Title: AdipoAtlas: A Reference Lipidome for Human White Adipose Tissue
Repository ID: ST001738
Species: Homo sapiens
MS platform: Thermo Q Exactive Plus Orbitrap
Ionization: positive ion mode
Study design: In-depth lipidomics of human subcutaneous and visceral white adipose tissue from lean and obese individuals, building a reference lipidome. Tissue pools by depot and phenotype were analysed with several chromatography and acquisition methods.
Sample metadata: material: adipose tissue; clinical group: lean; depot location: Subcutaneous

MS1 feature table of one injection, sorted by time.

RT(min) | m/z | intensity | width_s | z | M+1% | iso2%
10.56 | 141.000 | 6.9e6 | 3 | - | - | -
10.58 | 118.065 | 1.6e6 | 17 | - | - | -
10.61 | 149.023 | 2.3e6 | 2 | - | - | -
10.63 | 144.982 | 9.7e6 | 3 | - | - | -
10.65 | 214.084 | 2.1e6 | 10 | - | - | -
10.66 | 125.986 | 1.7e6 | 4 | - | - | -
10.69 | 158.027 | 2.3e7 | 2 | - | - | -
10.70 | 141.000 | 7.4e6 | 4 | - | - | -
10.71 | 118.087 | 2.7e6 | 28 | - | - | -
10.72 | 473.320 | 9.3e6 | 15 | 1 | 32 | 46
10.72 | 149.023 | 2.6e6 | 10 | - | - | -
10.72 | 100.076 | 4.1e6 | 45 | - | - | -
10.72 | 212.074 | 1.8e6 | 13 | - | - | -
10.73 | 158.027 | 2.5e7 | 6 | - | - | -
10.74 | 144.982 | 9.8e6 | 11 | - | - | -
10.76 | 146.980 | 4.2e6 | 3 | - | - | -
10.77 | 125.986 | 1.7e6 | 9 | 1 | 6 | -
10.80 | 215.089 | 2.1e6 | 18 | - | - | -
10.81 | 619.527 | 2.0e6 | 12 | 1 | 38 | 14
10.82 | 141.000 | 7.0e6 | 7 | - | - | -
10.83 | 149.023 | 2.3e6 | 3 | - | - | -
10.85 | 214.084 | 2.0e6 | 12 | - | - | -
10.86 | 199.189 | 2.0e6 | 18 | - | - | -
10.87 | 141.000 | 6.9e6 | 3 | - | - | -
10.88 | 144.982 | 8.9e6 | 9 | - | - | -
10.88 | 100.076 | 3.7e6 | 3 | - | - | -
10.88 | 149.023 | 2.3e6 | 8 | - | - | -
10.91 | 141.000 | 7.4e6 | 8 | - | - | -
10.91 | 645.543 | 2.1e6 | 12 | 1 | 40 | 13
10.93 | 214.084 | 2.1e6 | 9 | - | - | -
10.94 | 100.076 | 4.3e6 | 13 | - | - | -
10.96 | 125.986 | 1.7e6 | 9 | 1 | 4 | -
11.02 | 103.132 | 1.2e7 | 12 | - | - | -
11.04 | 141.000 | 6.6e6 | 4 | - | - | -
11.05 | 214.084 | 2.0e6 | 23 | - | - | -
11.05 | 125.986 | 1.8e6 | 15 | - | - | -
11.06 | 632.634 | 1.8e6 | 12 | 1 | 52 | -
11.07 | 647.459 | 4.8e7 | 10 | 1 | 46 | 11
11.07 | 750.407 | 7.3e6 | 22 | 1 | 48 | 42
11.08 | 149.023 | 2.5e6 | 13 | - | - | -
